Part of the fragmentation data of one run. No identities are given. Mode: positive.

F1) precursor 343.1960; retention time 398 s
mz,intensity
112.051,151
122.112,172
123.895,187
134.997,114
157.105,99
163.111,94
164.002,104
165.060,151
178.000,151
183.120,125
219.102,130
231.092,151
241.076,114
255.097,120
258.048,177
260.133,172
266.932,94
267.036,109
270.079,109
286.105,130
287.242,203
303.236,130
305.225,120
318.202,130
322.972,114
341.172,286
341.269,364
343.197,999

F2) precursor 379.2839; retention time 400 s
mz,intensity
93.052,79
132.974,36
149.013,61
179.095,75
228.066,36
230.945,40
249.165,77
256.141,48
270.115,36
296.993,54
299.914,40
327.315,59
333.327,44
336.864,38
337.098,28
337.218,50
338.168,50
339.189,52
343.207,48
344.206,42
354.003,71
356.763,73
362.198,46
363.182,36
364.330,67
365.198,36
377.276,50
379.285,999

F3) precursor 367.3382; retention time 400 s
mz,intensity
107.090,82
109.092,72
129.069,113
133.100,75
135.118,147
161.132,96
163.153,72
184.068,280
201.170,106
204.094,75
215.182,79
217.156,106
220.953,86
229.199,123
238.920,79
243.209,99
255.227,79
257.183,89
257.227,150
264.224,75
327.236,103
337.207,178
340.946,82
359.867,96
365.130,127
365.171,137
365.248,92
367.334,999

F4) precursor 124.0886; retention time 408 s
mz,intensity
84.065,155
124.089,999

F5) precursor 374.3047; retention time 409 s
mz,intensity
91.054,99
101.049,57
118.965,79
159.046,41
167.028,66
167.905,77
185.078,52
218.926,68
220.851,57
265.056,66
268.305,60
282.312,66
293.180,93
296.134,52
318.209,68
324.960,71
326.292,120
344.111,63
355.259,71
368.428,49
371.762,55
372.178,71
372.296,819
374.305,999

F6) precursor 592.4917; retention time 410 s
mz,intensity
136.080,47
165.126,33
246.994,51
256.081,38
265.095,60
265.143,36
268.876,41
281.133,60
290.057,35
292.099,36
293.104,44
298.307,157
298.335,51
305.247,33
321.207,255
332.226,39
364.254,41
369.219,41
403.142,45
429.264,36
433.815,35
452.769,54
491.396,38
574.396,36
574.488,42
590.048,57
590.822,50
592.494,999

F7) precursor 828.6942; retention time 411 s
mz,intensity
184.075,954
185.071,70
236.106,78
240.038,64
247.237,88
252.271,238
254.276,82
264.188,82
264.270,999
265.274,357
282.281,115
283.284,96
330.157,78
461.441,64
475.218,84
504.798,68
577.513,66
578.254,80
618.630,111
630.622,500
631.620,146
648.628,459
649.632,240
666.654,86
810.678,761
811.585,101
811.681,741
812.675,300

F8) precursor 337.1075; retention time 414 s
mz,intensity
119.086,88
149.014,81
191.140,65
203.150,68
233.227,72
242.008,124
252.837,59
311.937,75
313.068,91
314.906,75
335.247,62
337.105,999

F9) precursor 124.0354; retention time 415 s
mz,intensity
80.052,999
96.049,666
116.964,627
119.957,313

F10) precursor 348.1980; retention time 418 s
mz,intensity
83.086,29
124.997,23
136.064,40
164.118,29
169.055,28
193.089,25
199.023,28
200.034,29
202.080,28
219.077,31
219.177,432
220.181,119
222.903,29
235.049,25
245.870,38
252.247,34
259.170,26
270.900,28
279.092,22
291.162,22
294.077,24
305.276,24
317.130,29
325.205,40
335.156,278
336.161,39
340.310,34
348.195,999

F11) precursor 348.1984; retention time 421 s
mz,intensity
126.015,48
136.064,130
145.108,94
147.120,48
203.145,127
204.147,89
217.068,69
218.804,69
219.174,956
220.180,105
233.071,48
236.957,69
256.070,56
261.163,84
274.071,54
294.174,74
295.127,56
301.214,48
307.169,69
309.187,76
321.123,59
323.160,97
335.079,54
335.160,507
336.153,48
343.140,66
346.208,51
348.195,999

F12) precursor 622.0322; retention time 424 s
mz,intensity
99.976,36
126.973,32
137.130,40
139.823,38
179.037,34
185.068,35
245.940,42
265.268,31
265.962,34
289.945,31
310.010,45
311.947,50
331.956,101
343.147,35
366.085,47
413.975,60
448.231,32
448.270,33
475.996,48
477.989,116
538.155,33
540.011,82
545.083,31
619.374,73
619.476,41
620.366,56
620.400,56
622.029,999

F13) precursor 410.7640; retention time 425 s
mz,intensity
86.097,95
102.976,101
112.995,80
140.073,80
149.112,70
178.130,85
180.958,77
181.028,75
183.038,114
184.998,83
185.035,75
199.021,72
244.023,75
285.037,67
309.282,72
313.208,83
331.219,194
337.206,93
339.224,139
343.195,999
344.197,248
348.197,150
361.203,390
362.216,124
407.757,101
408.259,75
409.227,90
410.766,870

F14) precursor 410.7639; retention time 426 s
mz,intensity
86.095,457
110.972,151
125.001,129
137.015,124
153.984,138
163.015,306
181.026,142
216.985,186
229.077,142
292.000,178
296.194,169
313.216,271
331.218,240
339.231,449
343.194,866
344.201,435
346.913,142
348.190,146
358.945,129
361.208,999
362.213,373
364.750,138
366.438,204
368.227,133
382.973,133
397.259,155
398.243,155
410.760,639

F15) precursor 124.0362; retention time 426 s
mz,intensity
83.023,999
84.957,749
115.965,832

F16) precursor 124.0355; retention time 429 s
mz,intensity
80.048,451
115.037,627
115.965,313
116.964,999

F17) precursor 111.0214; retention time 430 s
mz,intensity
79.109,233
88.003,270
89.005,293
97.011,999
98.007,203
100.016,488
106.022,278
107.016,488
108.020,165
109.023,233

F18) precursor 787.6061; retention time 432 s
mz,intensity
125.002,36
184.075,999
185.079,178
186.081,38
603.534,22
783.576,203
784.576,185
785.590,32
787.603,71

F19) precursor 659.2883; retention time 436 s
mz,intensity
163.016,56
173.084,49
186.081,52
274.089,104
275.100,49
292.100,111
313.208,57
314.216,78
327.228,50
331.195,64
331.216,73
339.225,118
339.685,61
340.230,96
357.245,85
399.765,287
400.279,186
408.772,282
409.784,143
410.783,59
422.842,78
475.860,68
478.319,97
526.337,50
613.747,54
657.231,61
657.255,75
659.284,999

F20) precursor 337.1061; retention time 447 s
mz,intensity
164.907,56
191.001,96
195.126,68
203.889,50
211.094,68
294.905,68
301.139,192
304.166,68
306.945,47
312.842,37
313.205,81
313.982,34
331.229,40
331.749,93
333.213,93
337.106,999

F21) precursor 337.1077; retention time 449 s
mz,intensity
115.966,90
142.030,103
151.029,127
161.073,115
221.190,107
279.077,78
291.034,136
292.244,95
311.865,82
314.746,119
324.788,49
331.208,144
331.238,140
331.699,49
337.111,999

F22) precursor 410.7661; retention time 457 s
mz,intensity
83.086,132
117.075,118
154.947,147
163.020,269
177.088,142
187.998,127
209.085,147
217.086,147
230.087,122
269.091,142
274.113,152
313.211,215
331.216,240
333.096,137
339.221,206
340.236,245
343.192,999
344.199,470
357.191,142
357.247,147
358.200,152
361.210,543
362.205,245
388.943,176
389.260,127
393.252,176
408.264,127
410.764,715

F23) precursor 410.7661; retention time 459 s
mz,intensity
86.094,182
87.025,157
143.012,128
159.013,157
163.020,266
171.033,138
174.999,207
184.066,290
230.085,138
269.145,226
295.198,133
313.209,148
314.211,153
329.242,153
337.798,138
343.195,999
344.196,394
354.329,153
357.256,207
361.166,221
361.206,669
362.162,133
362.212,364
367.203,133
381.757,133
408.264,133
408.297,187
410.770,861

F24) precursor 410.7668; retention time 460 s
mz,intensity
124.081,98
163.017,151
181.025,131
184.063,156
198.966,135
202.034,127
205.028,131
209.063,123
237.055,111
266.137,98
311.171,98
313.173,98
337.903,123
339.220,373
342.771,98
343.200,917
344.195,213
349.243,123
349.294,135
357.078,111
357.219,102
359.237,102
361.209,585
376.126,115
395.260,139
399.365,180
408.221,98
410.765,999

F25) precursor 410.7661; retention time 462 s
mz,intensity
81.070,134
83.084,98
123.058,90
155.013,110
177.008,94
198.969,118
209.906,110
234.945,110
258.008,130
269.281,98
280.991,126
323.065,106
339.226,122
341.288,114
343.195,999
344.199,295
350.704,201
358.202,130
361.203,692
362.208,205
366.201,98
367.933,102
368.191,142
391.140,106
391.271,130
396.773,98
401.285,118
403.276,122

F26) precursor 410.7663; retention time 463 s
mz,intensity
86.097,191
100.989,85
154.959,183
158.935,157
163.018,344
184.069,174
184.107,98
195.004,136
209.089,94
222.966,89
225.836,89
278.180,140
303.195,106
320.259,132
339.229,208
343.153,149
343.198,999
344.198,145
347.214,145
357.188,119
361.204,434
362.211,94
368.212,366
381.214,98
391.264,128
406.721,98
408.761,94
410.762,625

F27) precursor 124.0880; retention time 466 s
mz,intensity
80.050,227
80.085,309
83.061,268
106.028,690
115.961,237
118.996,268
124.086,999

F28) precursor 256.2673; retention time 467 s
mz,intensity
98.104,516
99.891,419
168.026,838
177.016,548
204.029,774
227.010,999
231.882,645
237.225,741

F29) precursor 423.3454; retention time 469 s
mz,intensity
135.114,76
141.983,98
150.025,82
162.993,79
171.119,76
182.014,107
184.079,92
211.004,82
213.023,79
224.994,85
239.877,92
253.077,79
313.210,89
331.217,89
339.225,187
340.224,79
341.229,92
343.215,82
344.204,82
347.354,82
349.228,85
361.194,101
363.160,114
390.753,114
393.277,95
394.747,101
411.291,117
423.347,999

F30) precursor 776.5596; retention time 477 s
mz,intensity
95.086,38
117.075,67
119.087,49
121.102,50
125.003,57
131.087,41
135.080,50
135.118,48
147.115,40
155.014,48
159.118,47
184.075,999
204.084,65
264.270,38
294.319,87
307.303,56
385.276,812
386.280,262
387.284,39
392.293,372
393.300,88
466.339,54
508.284,86
509.269,40
635.541,205
636.546,80
774.538,54
776.554,799

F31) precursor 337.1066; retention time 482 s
mz,intensity
97.104,89
115.039,71
120.094,96
174.997,50
235.027,86
245.906,39
251.912,103
254.885,68
305.108,86
310.845,207
311.857,68
335.260,93
335.310,75
337.106,999

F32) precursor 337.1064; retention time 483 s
mz,intensity
81.070,183
135.114,122
204.879,61
212.203,98
263.242,61
298.321,122
303.305,54
307.267,105
309.877,88
319.292,156
321.274,91
321.311,112
335.223,196
337.108,999

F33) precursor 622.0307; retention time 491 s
mz,intensity
184.968,34
205.864,28
228.994,26
264.267,52
265.272,22
272.941,25
274.098,27
279.001,29
282.140,24
287.962,25
292.101,24
297.103,33
305.924,23
331.958,52
351.313,33
393.980,28
404.981,27
410.773,34
415.977,50
478.007,34
523.421,25
540.010,140
540.994,31
558.015,46
619.330,29
619.411,28
620.370,25
622.030,999

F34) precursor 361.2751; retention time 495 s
mz,intensity
99.125,190
119.020,122
157.014,122
296.241,55
300.922,126
301.132,67
323.880,76
361.274,999

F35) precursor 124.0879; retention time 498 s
mz,intensity
115.967,107
124.090,999

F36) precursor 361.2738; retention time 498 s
mz,intensity
107.080,119
175.893,79
181.100,99
251.949,93
265.080,86
277.852,99
312.870,66
318.890,93
332.293,79
336.266,89
337.210,79
359.239,122
359.272,66
361.275,999

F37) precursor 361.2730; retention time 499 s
mz,intensity
142.945,46
166.074,35
184.072,35
220.169,56
228.933,74
294.869,56
321.096,58
323.030,68
339.224,38
359.111,43
359.236,89
361.272,999

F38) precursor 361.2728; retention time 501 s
mz,intensity
82.941,70
115.962,105
179.097,93
184.081,86
245.091,101
265.155,97
347.073,82
351.878,117
359.025,113
359.137,82
359.242,128
361.271,999

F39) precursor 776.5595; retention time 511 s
mz,intensity
86.097,69
119.086,67
121.031,54
126.055,62
131.085,73
159.122,60
184.075,999
204.086,92
264.271,122
265.272,49
282.266,63
289.292,73
294.321,81
295.318,93
307.300,48
366.146,65
367.140,51
385.274,751
386.279,250
389.305,197
392.294,270
393.298,83
548.539,68
549.541,59
635.533,196
636.543,72
637.559,106
776.554,723

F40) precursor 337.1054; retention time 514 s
mz,intensity
100.073,89
135.111,89
156.081,113
204.872,81
214.004,85
241.084,56
248.987,77
276.954,68
289.216,133
301.190,68
306.870,68
307.251,60
337.107,999

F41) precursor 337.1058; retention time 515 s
mz,intensity
85.065,63
114.093,69
123.115,75
178.077,60
208.884,102
248.877,63
277.071,60
280.300,57
291.307,69
298.313,171
310.818,48
335.153,63
335.226,90
335.284,84
337.104,999

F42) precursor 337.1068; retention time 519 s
mz,intensity
135.088,71
157.992,38
184.077,63
202.878,33
211.015,54
223.174,84
225.839,41
237.167,63
238.011,84
265.282,120
277.148,46
290.843,87
298.281,73
298.313,482
299.321,196
301.941,41
311.894,112
316.328,79
335.181,103
335.221,131
337.104,999

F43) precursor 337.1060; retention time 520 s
mz,intensity
85.105,109
97.066,42
137.116,85
185.021,79
269.081,52
276.192,39
277.874,55
295.906,85
298.240,67
298.264,58
298.310,714
308.864,39
308.901,64
319.269,61
335.219,52
337.110,999

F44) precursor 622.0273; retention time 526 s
mz,intensity
135.080,30
162.910,30
245.914,53
245.943,54
269.933,37
287.957,35
307.965,33
331.894,31
331.956,65
391.983,36
393.974,82
411.077,32
412.997,42
413.979,40
415.984,34
477.996,50
522.931,35
540.008,73
558.029,34
573.354,31
599.798,35
603.575,31
618.887,31
619.201,36
619.366,111
620.316,33
620.361,33
622.027,999

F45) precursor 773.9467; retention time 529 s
mz,intensity
126.059,193
144.064,210
184.073,444
186.079,542
197.048,106
204.088,489
205.090,134
222.092,117
252.274,153
264.272,999
265.267,181
274.095,563
276.096,117
292.107,372
366.141,869
367.143,308
385.275,723
386.273,111
389.307,160
390.284,132
392.294,276
548.549,257
599.497,127
629.556,140
710.584,110
711.592,110
728.604,110
770.558,145

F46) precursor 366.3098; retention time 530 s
mz,intensity
82.065,34
85.100,73
121.913,62
124.987,40
125.001,84
138.064,50
144.143,79
144.994,40
165.114,34
175.134,44
184.015,44
184.075,999
208.212,106
251.073,36
264.214,54
264.269,679
265.279,90
267.280,34
267.702,45
284.306,115
285.299,84
315.282,73
316.759,39
323.217,42
357.226,50
357.303,185
357.805,252
359.257,36

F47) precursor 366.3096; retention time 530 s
mz,intensity
85.100,32
95.086,69
99.119,28
124.999,26
135.118,29
137.133,41
138.040,32
184.076,999
185.073,34
186.080,28
186.172,25
197.189,25
250.122,50
262.237,23
264.268,528
265.277,96
297.822,25
301.079,29
305.148,25
329.276,40
357.303,336
357.806,22

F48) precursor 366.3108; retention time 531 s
mz,intensity
83.085,30
85.101,20
113.098,27
125.002,67
135.121,35
143.007,47
149.028,21
168.070,21
168.885,27
175.130,33
184.009,37
184.075,999
185.080,55
186.075,20
243.109,24
250.121,25
251.012,23
262.262,26
264.177,33
264.269,316
265.246,21
265.277,58
275.826,20
284.290,20
357.303,173
357.798,86
358.304,33
361.224,21

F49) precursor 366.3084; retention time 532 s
mz,intensity
87.046,27
98.107,21
113.087,28
124.999,49
143.012,31
181.126,23
184.075,999
185.077,28
186.082,29
222.017,22
242.045,30
264.219,33
264.271,544
265.273,96
266.273,50
267.266,26
268.264,21
284.282,26
298.267,22
304.281,27
322.765,33
357.003,39
357.255,26
357.304,95
357.811,181
358.309,82
358.820,22
364.319,26

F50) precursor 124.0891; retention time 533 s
mz,intensity
93.872,148
102.951,173
124.088,999

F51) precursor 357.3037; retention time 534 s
mz,intensity
76.934,69
82.068,87
83.005,72
86.095,111
115.967,63
123.084,60
143.952,54
184.076,999
208.212,72
211.158,96
224.175,78
241.094,84
249.260,60
254.214,93
264.227,66
264.272,475
265.278,63
266.277,78
269.070,78
284.287,81
286.900,69
288.729,90
292.307,81
298.303,69
315.181,93
355.236,57
355.276,187
357.303,277

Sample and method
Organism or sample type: Mus musculus
Acquired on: maXis
Sample: material: brain; treatment: poly I:C, Streptococcus
Title: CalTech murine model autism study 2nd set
